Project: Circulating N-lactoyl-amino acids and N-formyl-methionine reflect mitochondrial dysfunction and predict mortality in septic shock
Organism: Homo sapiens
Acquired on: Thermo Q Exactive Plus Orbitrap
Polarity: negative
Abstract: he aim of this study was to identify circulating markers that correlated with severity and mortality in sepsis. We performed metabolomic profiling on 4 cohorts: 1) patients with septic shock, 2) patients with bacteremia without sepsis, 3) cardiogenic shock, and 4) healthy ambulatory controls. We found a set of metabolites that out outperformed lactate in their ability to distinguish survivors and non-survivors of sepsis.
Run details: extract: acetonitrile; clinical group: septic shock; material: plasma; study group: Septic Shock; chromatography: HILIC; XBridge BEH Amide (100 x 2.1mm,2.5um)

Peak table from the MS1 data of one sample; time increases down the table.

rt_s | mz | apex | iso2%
226 | 120.038 | 4.2e4 | -
227 | 137.001 | 6.9e5 | -
227 | 195.033 | 6.4e5 | -
227 | 115.040 | 5.2e5 | -
227 | 180.034 | 4.9e5 | -
227 | 108.046 | 4.7e5 | -
227 | 84.009 | 3.9e5 | -
227 | 85.030 | 3.8e5 | -
227 | 213.058 | 3.1e5 | -
227 | 266.103 | 2.7e5 | -
227 | 144.030 | 2.7e5 | -
227 | 138.998 | 2.5e5 | -
227 | 355.060 | 2.2e5 | -
227 | 103.037 | 2.0e5 | -
227 | 159.030 | 2.0e5 | -
227 | 305.055 | 2.0e5 | -
227 | 128.047 | 1.8e5 | -
227 | 132.868 | 1.5e5 | -
227 | 157.087 | 1.4e5 | -
227 | 232.029 | 1.3e5 | -
227 | 486.134 | 1.2e5 | -
227 | 83.014 | 9.0e4 | -
227 | 307.052 | 6.6e4 | -
227 | 269.212 | 6.5e4 | -
227 | 124.040 | 5.9e4 | -
227 | 297.244 | 5.6e4 | -
227 | 154.026 | 4.5e4 | -
227 | 145.087 | 4.4e4 | -
227 | 126.056 | 3.7e4 | -
229 | 230.997 | 8.2e5 | -
229 | 520.140 | 3.0e5 | -
229 | 100.004 | 2.0e5 | -
229 | 190.018 | 1.3e5 | -
229 | 112.040 | 1.3e5 | -
229 | 325.166 | 1.1e5 | -
229 | 143.071 | 1.0e5 | -
229 | 143.131 | 7.5e4 | -
229 | 289.189 | 7.0e4 | -
229 | 94.972 | 4.9e4 | -
230 | 330.919 | 5.0e5 | 43
230 | 337.058 | 9.5e4 | -
230 | 236.043 | 8.0e4 | -
230 | 113.036 | 6.1e4 | -
231 | 207.014 | 7.1e5 | -
231 | 233.084 | 5.9e5 | -
231 | 210.932 | 4.8e5 | -
231 | 312.909 | 3.1e5 | 49
231 | 277.145 | 3.1e5 | -
231 | 536.135 | 3.1e5 | -
231 | 163.007 | 2.6e5 | -
231 | 93.035 | 2.6e5 | -
231 | 113.024 | 2.5e5 | -
231 | 236.103 | 2.5e5 | -
231 | 181.072 | 2.5e5 | -
231 | 242.044 | 2.4e5 | -
231 | 248.973 | 2.4e5 | -
231 | 591.245 | 2.4e5 | -
231 | 593.261 | 2.3e5 | -
231 | 157.027 | 2.2e5 | -
231 | 121.051 | 1.8e5 | -
231 | 137.987 | 1.8e5 | -
231 | 323.134 | 1.7e5 | -
231 | 144.013 | 1.6e5 | -
231 | 284.991 | 1.6e5 | -
231 | 232.088 | 1.5e5 | -
231 | 179.028 | 1.5e5 | -
231 | 303.002 | 1.5e5 | -
231 | 328.998 | 1.5e5 | -
231 | 244.041 | 1.1e5 | -
231 | 233.155 | 9.8e4 | -
231 | 154.062 | 9.8e4 | -
231 | 130.087 | 6.1e4 | -
231 | 171.139 | 4.7e4 | -
232 | 320.102 | 8.3e5 | 29
232 | 197.808 | 8.1e5 | -
232 | 276.978 | 6.5e5 | -
232 | 253.145 | 6.4e5 | -
232 | 315.042 | 6.3e5 | -
232 | 98.967 | 5.9e5 | -
232 | 219.037 | 5.9e5 | -
232 | 195.811 | 5.9e5 | -
232 | 255.160 | 5.6e5 | -
232 | 220.971 | 5.4e5 | -
232 | 243.160 | 5.3e5 | -
232 | 307.119 | 5.2e5 | -
232 | 266.061 | 4.8e5 | -
232 | 261.090 | 4.5e5 | -
232 | 193.035 | 4.3e5 | -
232 | 215.014 | 4.3e5 | -
232 | 197.046 | 4.2e5 | -
232 | 251.129 | 4.1e5 | -
232 | 166.835 | 4.1e5 | -
232 | 199.805 | 3.9e5 | -
232 | 181.000 | 3.8e5 | -
232 | 235.069 | 3.5e5 | -
232 | 231.045 | 3.3e5 | -
232 | 319.998 | 3.2e5 | -
232 | 201.113 | 3.1e5 | -
232 | 477.148 | 3.0e5 | -
232 | 239.129 | 2.9e5 | -
232 | 100.023 | 2.8e5 | -
232 | 147.047 | 2.6e5 | -
232 | 220.061 | 2.5e5 | -
232 | 595.277 | 2.4e5 | -
232 | 226.997 | 2.4e5 | -
232 | 249.061 | 2.4e5 | -
232 | 303.050 | 2.3e5 | -
232 | 222.968 | 2.3e5 | -
232 | 343.995 | 2.3e5 | -
232 | 247.040 | 2.2e5 | -
232 | 514.213 | 2.2e5 | -
232 | 278.975 | 2.2e5 | -
232 | 229.119 | 2.1e5 | -
232 | 144.103 | 2.1e5 | -
232 | 187.061 | 2.1e5 | -
232 | 175.025 | 2.0e5 | -
232 | 221.034 | 1.9e5 | -
232 | 200.986 | 1.7e5 | -
232 | 227.104 | 1.6e5 | -
232 | 139.038 | 1.6e5 | -
232 | 259.013 | 1.6e5 | -
232 | 293.176 | 1.5e5 | -
232 | 332.077 | 1.5e5 | -
232 | 168.832 | 1.5e5 | -
232 | 115.004 | 1.5e5 | -
232 | 110.025 | 1.5e5 | -
232 | 161.842 | 1.4e5 | -
232 | 344.049 | 1.4e5 | -
232 | 167.837 | 1.3e5 | -
232 | 166.984 | 1.3e5 | -
232 | 309.652 | 1.3e5 | -
232 | 291.137 | 1.2e5 | -
232 | 196.062 | 1.2e5 | -
232 | 248.064 | 1.2e5 | -
232 | 209.934 | 1.1e5 | -
232 | 277.096 | 1.1e5 | -
232 | 158.046 | 1.1e5 | -
232 | 179.038 | 1.1e5 | -
232 | 303.652 | 1.1e5 | -
232 | 176.961 | 1.0e5 | -
232 | 159.845 | 9.8e4 | -
232 | 170.039 | 8.7e4 | -
232 | 231.028 | 8.6e4 | -
232 | 92.931 | 7.9e4 | -
232 | 391.209 | 7.7e4 | -
232 | 478.236 | 7.6e4 | -
232 | 173.046 | 7.5e4 | -
232 | 492.252 | 7.3e4 | -
232 | 92.925 | 7.1e4 | -
232 | 171.103 | 7.0e4 | -
232 | 123.902 | 6.4e4 | -
232 | 281.176 | 6.2e4 | -
232 | 311.912 | 6.0e4 | -
232 | 127.040 | 6.0e4 | -
233 | 246.992 | 8.2e5 | -
233 | 201.027 | 8.2e5 | -
233 | 270.798 | 7.7e5 | -
233 | 150.887 | 7.5e5 | -
233 | 84.951 | 6.8e5 | -
233 | 266.804 | 6.6e5 | -
233 | 210.842 | 6.1e5 | -
233 | 158.021 | 5.8e5 | -
233 | 627.375 | 5.4e5 | -
233 | 225.113 | 4.5e5 | -
233 | 115.015 | 4.4e5 | -
233 | 208.845 | 4.0e5 | -
233 | 326.760 | 3.7e5 | -
233 | 284.775 | 3.4e5 | -
233 | 308.078 | 3.2e5 | -
233 | 195.053 | 3.2e5 | -
233 | 212.839 | 3.1e5 | -
233 | 199.038 | 3.1e5 | -
233 | 182.032 | 3.1e5 | -
233 | 154.881 | 3.0e5 | -
233 | 328.757 | 2.9e5 | -
233 | 272.795 | 2.7e5 | -
233 | 500.279 | 2.6e5 | -
233 | 160.936 | 2.3e5 | -
233 | 286.772 | 2.1e5 | -
233 | 324.763 | 2.1e5 | -
233 | 384.719 | 2.1e5 | -
233 | 282.778 | 1.7e5 | -
233 | 300.182 | 1.7e5 | -
233 | 444.674 | 1.6e5 | -
233 | 223.047 | 1.5e5 | -
233 | 157.037 | 1.4e5 | -
233 | 263.051 | 1.3e5 | -
233 | 215.042 | 1.3e5 | -
233 | 226.816 | 1.3e5 | -
233 | 342.734 | 1.3e5 | -
233 | 169.834 | 1.3e5 | -
233 | 344.731 | 1.3e5 | -
233 | 183.016 | 1.3e5 | -
233 | 442.142 | 1.3e5 | -
233 | 460.648 | 1.2e5 | -
233 | 159.103 | 1.2e5 | -
233 | 196.048 | 1.1e5 | -
233 | 201.034 | 1.1e5 | -
233 | 476.183 | 1.1e5 | -
233 | 502.275 | 1.1e5 | -
